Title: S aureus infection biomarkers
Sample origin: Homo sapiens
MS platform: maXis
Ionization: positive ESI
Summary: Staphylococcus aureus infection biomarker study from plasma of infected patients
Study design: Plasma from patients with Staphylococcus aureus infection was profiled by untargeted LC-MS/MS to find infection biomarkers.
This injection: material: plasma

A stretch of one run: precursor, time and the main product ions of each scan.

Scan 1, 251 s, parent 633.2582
5–25 %: 333.1495 205.0983 300.1443 315.1343 285.1240 429.1747 420.1598 300.1188 275.1054 327.1381 302.1238 256.1239
> 25 %: 633.2655 299.1446 255.1173 301.1220 313.1581 283.1128

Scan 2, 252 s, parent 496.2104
5–25 %: 226.0860 194.0806 256.1180 166.0842 286.1261 228.0918 225.0781 152.0696 244.1192 273.1232 267.0942 227.1199 302.1239
> 25 %: 243.1139 285.1242 255.1135 303.1332 301.1191

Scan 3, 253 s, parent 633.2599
5–25 %: 633.2667 476.1833 313.1524 327.1338 300.1429 477.1846 316.1349 429.1711 285.1246 458.1756 191.1195
> 25 %: 299.1384 255.1126 301.1177 430.1783 315.1390 283.1096 256.1139

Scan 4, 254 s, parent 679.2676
5–25 %: 315.1271 205.0940 473.1599 301.1197 331.1270 190.0890 457.1549 415.1488 313.1218 474.1712 476.1822 649.2654
> 25 %: 679.2729 345.1465 347.1248 475.1725 299.1042 346.1509

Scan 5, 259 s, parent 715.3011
≤ 5 %: 339.1228 371.1483
5–25 %: 338.1198 370.1467
> 25 %: 337.1170 369.1433

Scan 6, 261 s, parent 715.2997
≤ 5 %: 339.1233
5–25 %: 338.1205 370.1472
> 25 %: 337.1170 369.1436

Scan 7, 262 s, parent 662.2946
≤ 5 %: 287.1367 205.1005 303.1392 253.1257 266.0858
5–25 %: 256.1145 316.1340 299.1399 241.0988 284.1088 301.1228 297.1277 313.1481 227.1154 285.1232
> 25 %: 255.1115 315.1334 283.1051

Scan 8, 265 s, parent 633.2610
5–25 %: 270.1149 346.1486 347.1231 269.1311 315.1340 402.3098 299.1431 283.1087 255.1135 419.3186 253.1956 383.2987 226.0879 241.0998 289.1211
> 25 %: 345.1461 401.3076 271.1097

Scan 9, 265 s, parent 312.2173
5–25 %: 198.0790 210.0909 211.0875 199.1233 225.0683 239.1174 239.0835 197.0771 227.0804 182.0984
> 25 %: 241.0981 255.1141 227.1178 213.1027 240.0896 212.0965 226.0739 283.1077

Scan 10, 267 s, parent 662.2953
≤ 5 %: 241.0981 227.1181
5–25 %: 256.1164 316.1378 284.1122
> 25 %: 255.1136 315.1349 283.1090

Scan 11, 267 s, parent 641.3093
≤ 5 %: 462.2680 370.1518 297.1597 271.1445 284.1150
5–25 %: 369.1432 554.2459 296.1544 255.1134 315.1342 283.1094 338.1197
> 25 %: 295.1529 299.1407 337.1170

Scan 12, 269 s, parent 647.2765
5–25 %: 325.1181 256.1185 301.1209 300.1453 415.3262 284.1129 316.1406 327.1381 331.1335 313.1533
> 25 %: 299.1405 255.1146 315.1353 283.1106 333.1460 285.1251 241.0984 554.2478
